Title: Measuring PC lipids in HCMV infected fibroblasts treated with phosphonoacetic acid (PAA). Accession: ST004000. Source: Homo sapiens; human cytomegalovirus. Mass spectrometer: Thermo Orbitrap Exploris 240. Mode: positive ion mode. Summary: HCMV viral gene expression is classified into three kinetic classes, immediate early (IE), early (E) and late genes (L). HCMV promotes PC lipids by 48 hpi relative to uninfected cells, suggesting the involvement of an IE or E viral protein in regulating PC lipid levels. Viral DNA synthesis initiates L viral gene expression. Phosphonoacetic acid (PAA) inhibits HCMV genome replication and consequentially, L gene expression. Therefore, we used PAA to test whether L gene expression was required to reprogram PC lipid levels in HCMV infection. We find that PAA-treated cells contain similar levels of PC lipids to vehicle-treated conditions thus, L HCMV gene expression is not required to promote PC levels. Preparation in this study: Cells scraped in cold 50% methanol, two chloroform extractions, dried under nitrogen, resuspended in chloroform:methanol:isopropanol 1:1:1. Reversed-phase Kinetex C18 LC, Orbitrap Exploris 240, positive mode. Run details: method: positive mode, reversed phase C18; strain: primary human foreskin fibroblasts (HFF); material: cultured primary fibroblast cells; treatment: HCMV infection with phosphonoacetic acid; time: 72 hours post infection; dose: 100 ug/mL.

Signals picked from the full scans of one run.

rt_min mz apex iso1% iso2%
4.31 221.1172 8.8e4 - -
4.31 478.2926 8.3e4 - -
4.36 311.1793 1.7e5 - -
4.38 482.3240 9.1e4 - -
4.41 550.2901 1.2e5 - -
4.41 360.3625 1.0e5 - -
4.43 762.3068 8.4e4 64 -
4.43 530.2876 8.3e4 - -
4.44 678.2123 1.9e5 54 -
4.44 297.0460 1.7e5 - -
4.44 508.3395 1.4e5 36 -
4.44 798.2368 7.3e4 - -
4.46 416.2947 1.1e5 - -
4.49 297.0824 5.1e5 - -
4.49 528.3084 5.0e5 34 -
4.49 330.3366 1.5e5 - -
4.49 298.0818 8.5e4 - -
4.49 337.1562 7.9e4 - -
4.51 570.3553 1.3e5 - -
4.51 374.2478 1.2e5 - -
4.51 394.3527 1.2e5 - -
4.51 301.0586 9.9e4 - -
4.51 402.3941 9.9e4 - -
4.51 400.3422 8.1e4 - -
4.51 388.2634 6.5e4 - -
4.52 313.2738 1.1e5 - -
4.52 341.1087 1.0e5 - -
4.52 328.3210 6.6e4 - -
4.52 360.3473 6.4e4 - -
4.54 299.0617 4.6e5 - -
4.54 547.3587 2.0e5 - -
4.54 476.2748 1.4e5 - -
4.54 455.2961 1.3e5 - -
4.54 548.2722 1.2e5 - -
4.54 498.2568 8.1e4 - -
4.55 339.2893 3.4e5 - -
4.55 519.3251 1.3e5 - -
4.55 313.0774 1.2e5 - -
4.55 804.4892 1.1e5 - -
4.55 377.3261 1.1e5 - -
4.55 299.0793 9.9e4 - -
4.55 300.0610 8.5e4 - -
4.55 896.4643 7.4e4 - -
4.55 908.5523 6.1e4 - -
4.57 310.3105 7.5e4 - -
4.59 546.3553 5.1e5 - -
4.59 281.0510 4.3e5 - -
4.59 784.2210 9.0e4 - -
4.59 238.1670 6.6e4 - -
4.60 454.2927 5.4e5 - -
4.60 358.3680 1.1e5 - -
4.60 363.2893 1.1e5 - -
4.60 623.3165 1.0e5 - -
4.60 892.5422 1.0e5 - -
4.60 654.2961 1.0e5 - -
4.60 462.3062 1.0e5 - -
4.60 340.2927 9.0e4 - -
4.60 848.5156 8.5e4 - -
4.60 372.2169 8.3e4 - -
4.60 319.2266 7.4e4 - -
4.60 226.1996 7.3e4 - -
4.60 445.1198 7.0e4 - -
4.60 702.5359 6.7e4 - -
4.60 426.3578 6.2e4 - -
4.62 518.3216 4.6e5 - -
4.62 261.1485 6.9e4 - -
4.62 803.5427 6.4e4 - -
4.63 527.2939 1.2e5 - -
4.63 716.4365 6.5e4 - -
4.65 577.4207 6.9e4 - -
4.67 275.2580 3.1e5 22 -
4.67 505.3118 3.0e5 25 -
4.67 491.3607 2.3e5 - -
4.67 269.0994 2.3e5 - -
4.67 282.0504 9.5e4 - -
4.67 616.1766 7.7e4 - -
4.67 283.0481 7.5e4 - -
4.67 996.6056 7.2e4 - -
4.68 524.2725 2.3e5 - -
4.68 313.1434 1.8e5 - -
4.68 429.3184 1.8e5 - -
4.68 216.1958 1.6e5 - -
4.68 205.0859 1.1e5 - -
4.68 516.2431 9.0e4 - -
4.68 660.2474 7.7e4 - -
4.70 544.3373 4.3e5 32 -
4.70 644.4937 6.9e4 - -
4.70 303.2319 6.2e4 - -
4.71 494.2267 1.3e5 - -
4.71 445.1737 1.2e5 - -
4.71 680.3120 1.1e5 - -
4.71 399.2506 9.7e4 - -
4.71 574.2878 9.0e4 - -
4.71 534.3708 6.9e4 - -
4.73 371.1012 5.7e5 - -
4.73 583.3240 2.2e5 29 -
4.73 601.3345 1.3e5 - -
4.73 482.3139 9.3e4 - -
4.73 663.5221 7.7e4 - -
4.75 552.3059 2.0e5 41 -
4.75 658.5097 8.6e4 - -
4.75 573.3746 7.4e4 - -
4.76 530.3239 7.4e5 29 7
4.76 355.0699 4.4e5 - -
4.76 417.1426 3.4e5 22 -
4.76 329.1594 8.1e4 - -
4.76 309.2059 6.5e4 - -
4.78 526.3138 3.0e5 - -
4.78 269.2475 2.9e5 - -
4.78 372.1010 1.6e5 - -
4.78 289.2737 1.4e5 - -
4.78 373.0981 9.4e4 - -
4.78 306.3003 7.3e4 - -
4.80 572.3711 1.5e5 - -
4.80 628.4990 8.9e4 - -
4.80 309.2399 7.5e4 - -
4.80 403.1273 6.5e4 - -
4.81 403.2326 1.9e5 - -
4.81 490.3373 1.2e5 - -
4.81 512.4154 1.0e5 - -
4.81 317.2477 6.5e4 - -
4.83 355.2819 8.5e5 - -
4.83 600.2354 2.8e5 37 -
4.83 614.4834 1.3e5 31 -
4.83 274.2740 1.1e5 - -
4.83 670.3130 9.2e4 - -
4.83 237.2213 8.7e4 - -
4.83 556.4416 8.6e4 - -
4.83 600.4676 7.4e4 - -
4.83 219.2107 6.4e4 - -
4.84 548.3708 2.5e5 43 -
4.84 385.2926 2.3e5 - -
4.84 350.3264 1.7e5 - -
4.84 372.2896 1.3e5 - -
4.84 908.5517 1.0e5 - -
4.84 392.3735 9.6e4 - -
4.84 684.3288 9.1e4 - -
4.84 350.2777 8.7e4 - -
4.84 333.2999 8.2e4 - -
4.84 434.4203 7.5e4 - -
4.84 399.3258 7.4e4 - -
4.84 283.0479 6.5e4 - -
4.84 492.3061 6.1e4 - -
4.86 425.2146 1.4e5 - -
4.86 504.3530 1.3e5 - -
4.86 548.2956 9.7e4 - -
4.86 238.0787 9.4e4 - -
4.86 476.3216 7.6e4 - -
4.86 996.6035 6.5e4 - -
4.88 438.2978 3.5e5 26 -
4.88 506.3240 2.1e5 34 -
4.88 356.2851 1.8e5 - -
4.88 468.3892 1.0e5 - -
4.88 348.2897 7.6e4 - -
4.88 511.3585 7.4e4 - -
4.88 640.2976 6.7e4 - -
4.88 371.2558 6.7e4 - -
4.89 343.1243 1.0e5 - -
4.89 328.2958 6.6e4 - -
4.91 237.0793 7.1e5 - -
4.91 952.5785 9.5e4 - -
4.91 288.9218 8.5e4 - -
4.91 527.3172 8.4e4 - -
4.91 514.3506 7.5e4 - -
4.91 239.0762 6.5e4 - -
4.92 312.0969 3.2e5 - -
4.92 360.1509 2.9e5 25 -
4.92 706.2440 2.0e5 36 -
4.92 357.0669 1.0e5 - -
4.92 560.8711 7.9e4 - -
4.92 702.5361 6.7e4 - -
4.94 510.3551 2.6e5 - -
4.94 313.0949 1.7e5 - -
4.94 268.2635 7.2e4 - -
4.96 411.3081 4.3e5 25 -
4.96 556.3972 1.4e5 30 -
4.96 864.5258 1.0e5 - -
4.96 628.4988 8.1e4 - -
4.96 461.3626 7.8e4 - -
4.96 812.2527 7.6e4 - -
4.96 406.3527 6.6e4 - -
4.96 300.2896 6.5e4 - -
4.96 908.2578 6.2e4 - -
4.96 672.5254 6.2e4 - -
4.97 482.3603 7.4e5 29 6
4.97 367.3359 3.2e5 35 -
4.97 464.3135 2.4e5 36 -
4.97 389.3263 9.9e4 - -
4.97 663.5224 9.2e4 - -
4.97 424.3632 7.0e4 - -
4.99 385.3465 5.4e5 33 -
4.99 556.3400 9.0e4 48 -
4.99 420.3319 8.6e4 - -
5.00 480.3447 1.4e5 - -
5.00 346.2740 1.3e5 - -
5.00 255.2318 9.4e4 - -
5.00 804.5465 7.5e4 - -
5.00 548.3868 7.3e4 - -
5.00 820.4991 6.6e4 - -
5.02 381.2976 4.3e5 26 -
